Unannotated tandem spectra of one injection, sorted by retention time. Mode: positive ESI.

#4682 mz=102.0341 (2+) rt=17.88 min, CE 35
# Product m/z,int
56.966,38.80
58.066,6.21
58.505,3.33
59.061,5.08
60.958,100.00
67.510,17.22
69.473,3.69
70.013,5.08
72.081,8.50
72.656,3.19
74.061,16.40
74.097,19.45
76.516,9.97
78.969,3.97
79.018,58.50
86.801,3.60
88.024,24.97
90.526,9.96
97.008,30.18
109.587,3.34
120.024,8.60
167.046,3.22

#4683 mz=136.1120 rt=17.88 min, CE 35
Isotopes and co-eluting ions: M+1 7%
# Product m/z,int
121.089,1.42
136.112,100.00

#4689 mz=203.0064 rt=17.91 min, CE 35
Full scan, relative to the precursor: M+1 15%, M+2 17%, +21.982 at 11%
# Product m/z,int
82.014,3.22
100.025,38.23
118.035,28.25
128.954,26.17
156.975,28.49
161.096,7.60
174.985,34.59
179.981,27.03
179.991,100.00
197.992,53.86
198.001,66.94
203.007,10.80

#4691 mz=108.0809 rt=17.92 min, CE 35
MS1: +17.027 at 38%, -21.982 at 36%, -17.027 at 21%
# Product m/z,int
79.084,2.87
81.045,3.34
108.081,100.00

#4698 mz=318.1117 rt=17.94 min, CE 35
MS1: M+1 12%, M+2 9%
# Product m/z,int
128.056,3.44
146.066,3.89
201.007,5.76
219.018,7.84
230.033,11.55
248.044,43.80
254.033,21.14
268.049,9.90
270.065,17.19
272.044,15.25
272.080,19.12
277.085,3.71
286.060,6.21
288.075,14.84
289.922,3.19
290.090,74.66
292.924,4.97
295.096,70.07
313.106,100.00
318.112,15.64

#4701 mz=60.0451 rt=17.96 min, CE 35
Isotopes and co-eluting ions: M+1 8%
# Product m/z,int
60.045,100.00
60.058,22.34
60.064,66.16

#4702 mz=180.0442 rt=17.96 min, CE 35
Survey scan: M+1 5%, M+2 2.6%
# Product m/z,int
116.989,4.44
134.999,86.08
153.009,100.00
158.015,34.06
176.025,52.88

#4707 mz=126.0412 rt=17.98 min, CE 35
# Product m/z,int
84.960,23.76
85.051,46.98
96.099,19.25
101.025,67.38
102.022,100.00
102.971,18.48
103.026,95.56
109.005,33.86
119.036,72.82
120.033,85.53
121.015,92.34
121.036,65.35

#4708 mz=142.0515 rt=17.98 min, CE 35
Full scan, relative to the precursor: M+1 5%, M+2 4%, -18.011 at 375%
# Product m/z,int
60.012,16.83
96.053,38.31
101.025,30.08
119.036,22.83
136.996,100.00

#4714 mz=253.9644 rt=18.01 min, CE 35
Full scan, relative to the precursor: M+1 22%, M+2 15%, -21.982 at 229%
# Product m/z,int
212.938,85.50
215.812,15.61
215.825,8.61
230.949,100.00
248.947,21.67
253.964,17.15

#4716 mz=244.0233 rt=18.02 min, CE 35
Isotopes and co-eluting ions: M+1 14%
# Product m/z,int
63.893,5.99
100.025,32.35
117.070,5.89
118.035,34.13
179.982,34.52
179.990,11.88
197.992,100.00
198.001,16.06
202.997,9.79
215.956,18.54
215.966,11.17
220.934,7.40
221.008,19.15
226.180,17.86
233.967,20.67
238.946,34.99
238.973,13.42

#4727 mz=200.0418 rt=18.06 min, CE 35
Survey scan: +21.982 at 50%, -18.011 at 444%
# Product m/z,int
74.097,21.25
76.909,15.39
98.911,15.22
99.971,17.20
132.966,40.04
134.999,18.16
135.992,24.89
136.000,69.63
150.976,56.84
152.974,34.91
154.010,80.86
158.940,17.36
159.016,50.29
173.959,21.19
176.025,18.79
176.951,37.16
176.981,28.47
177.026,100.00
194.925,33.62
194.987,68.02

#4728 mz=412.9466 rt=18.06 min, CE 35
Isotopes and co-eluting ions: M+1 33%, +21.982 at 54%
# Product m/z,int
117.887,67.09
130.089,85.11
190.957,100.00
208.967,87.99
231.983,96.19
275.993,98.39
318.069,81.35

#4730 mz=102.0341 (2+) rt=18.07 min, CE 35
# Product m/z,int
56.966,40.70
58.066,12.98
58.505,4.21
60.958,100.00
64.202,3.34
67.511,20.03
70.013,3.67
72.081,5.46
72.587,4.06
74.061,15.65
74.097,29.45
76.064,3.83
76.516,11.14
79.018,46.77
80.612,3.46
88.024,36.73
90.526,7.03
97.008,28.93
99.532,4.17
100.393,4.15
120.024,4.54

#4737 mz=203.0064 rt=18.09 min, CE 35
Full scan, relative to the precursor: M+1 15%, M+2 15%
# Product m/z,int
82.014,4.65
100.025,31.59
118.035,20.12
128.953,17.81
144.927,3.51
156.975,28.71
161.096,3.60
174.985,42.48
179.981,21.91
179.990,100.00
197.991,38.18
198.001,74.46
203.007,14.69

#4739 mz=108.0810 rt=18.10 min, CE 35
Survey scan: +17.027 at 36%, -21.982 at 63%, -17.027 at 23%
# Product m/z,int
51.436,2.06
56.304,2.04
57.183,2.11
61.445,2.43
63.566,1.94
66.537,1.93
69.312,2.26
69.349,2.34
75.470,2.20
75.484,2.04
108.081,100.00

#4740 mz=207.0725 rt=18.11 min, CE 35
# Product m/z,int
69.899,19.01
100.025,31.89
120.014,15.39
143.030,100.00
161.041,27.15
179.013,15.19
179.099,17.02
188.924,17.11
198.971,45.86
200.033,17.99

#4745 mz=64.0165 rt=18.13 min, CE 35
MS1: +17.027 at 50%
# Product m/z,int
51.629,100.00
56.828,82.76

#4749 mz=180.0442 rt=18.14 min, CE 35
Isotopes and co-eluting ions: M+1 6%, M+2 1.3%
# Product m/z,int
56.966,11.28
99.971,33.30
117.981,43.75
117.990,6.49
118.035,3.57
134.999,15.50
135.992,92.58
136.000,79.35
136.046,4.68
140.997,3.85
141.051,14.23
153.009,20.04
154.002,17.71
154.010,100.00
158.015,4.74
159.008,16.41
159.016,29.49
159.061,13.72
176.025,4.99
177.026,49.15
177.072,3.49

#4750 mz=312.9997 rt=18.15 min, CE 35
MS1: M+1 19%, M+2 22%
# Product m/z,int
56.896,8.48
66.021,9.01
91.055,100.00
134.999,22.94
149.024,36.79
153.009,21.61
158.015,39.77
176.025,51.42
181.031,16.71
199.042,17.61
226.917,15.15
271.930,16.97
276.890,11.55
286.906,40.67
289.941,34.69
300.901,9.14
304.917,31.52
307.938,11.38

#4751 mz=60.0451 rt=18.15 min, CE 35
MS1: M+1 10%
# Product m/z,int
60.045,100.00
60.058,22.97
60.064,68.41

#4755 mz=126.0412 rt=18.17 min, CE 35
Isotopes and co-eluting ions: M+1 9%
# Product m/z,int
84.056,14.32
84.960,35.12
88.939,17.18
101.025,60.08
102.022,100.00
103.026,59.28
109.005,23.09
117.102,15.85
119.036,47.89
120.033,62.59
121.015,56.85
121.036,55.83

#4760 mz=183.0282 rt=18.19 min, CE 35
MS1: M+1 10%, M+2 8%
# Product m/z,int
110.072,4.49
135.992,3.67
136.000,3.85
136.996,78.27
153.009,3.32
154.010,5.65
155.007,100.00
160.012,31.57
178.023,51.03
183.028,3.39

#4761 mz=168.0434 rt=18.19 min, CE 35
# Product m/z,int
84.012,8.40
100.025,3.01
101.025,4.57
102.022,88.28
104.001,5.20
120.033,71.14
122.012,35.28
125.038,11.26
140.004,5.21
140.022,18.41
143.048,5.29
145.028,100.00
163.020,13.27
163.038,39.77
168.043,16.60

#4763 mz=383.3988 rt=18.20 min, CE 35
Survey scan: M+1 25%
# Product m/z,int
129.935,13.78
214.122,85.74
214.135,100.00
248.947,21.22
266.957,36.65
282.935,14.78
322.735,13.13

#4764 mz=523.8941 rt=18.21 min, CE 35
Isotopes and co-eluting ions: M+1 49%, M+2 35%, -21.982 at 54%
# Product m/z,int
70.947,34.91
93.940,33.76
99.954,38.35
123.123,32.79
154.130,41.70
229.028,36.94
272.962,100.00
296.798,35.57
303.159,36.91
396.356,34.50
482.504,34.35

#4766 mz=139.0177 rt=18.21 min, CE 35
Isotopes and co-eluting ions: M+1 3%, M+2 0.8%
# Product m/z,int
56.966,100.00
62.013,7.22
69.900,8.84
89.933,7.65
97.992,20.14
111.092,8.51
116.002,14.21
134.012,19.15
134.031,7.85

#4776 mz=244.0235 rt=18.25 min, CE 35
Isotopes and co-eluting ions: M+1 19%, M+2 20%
# Product m/z,int
100.025,36.47
118.035,40.31
179.981,42.04
179.990,28.15
197.992,100.00
198.001,16.43
202.997,27.29
207.988,11.10
215.956,18.75
215.966,13.51
221.008,26.44
226.108,14.11
226.180,24.18
233.967,18.25
238.945,49.63
238.972,22.34

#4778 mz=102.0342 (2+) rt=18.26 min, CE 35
# Product m/z,int
56.966,35.03
58.066,8.59
60.958,100.00
67.510,11.14
72.081,3.48
74.061,13.94
74.097,22.88
76.516,13.72
78.969,4.26
79.018,44.41
81.521,3.24
83.189,3.76
84.081,3.91
85.065,3.73
88.024,25.79
90.526,6.04
96.979,3.64
97.008,35.96
111.229,3.93
120.024,9.09
123.664,3.35
179.659,3.28

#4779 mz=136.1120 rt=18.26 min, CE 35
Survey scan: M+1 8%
# Product m/z,int
121.089,1.92
136.112,100.00

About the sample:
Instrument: Q Exactive
Preparation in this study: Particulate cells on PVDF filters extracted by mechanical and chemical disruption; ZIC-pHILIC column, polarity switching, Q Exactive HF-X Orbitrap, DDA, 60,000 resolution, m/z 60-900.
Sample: treatment: 13C7,15N-labelled homarine; method: HILIC positive mode DDA; time: 96 hours; latitude and longitude as deposited: 48.15 N, 123.01 W; material: marine particulate matter on filter; setting: Puget Sound seawater, 8 m depth, summer; dose: 90 nM
Data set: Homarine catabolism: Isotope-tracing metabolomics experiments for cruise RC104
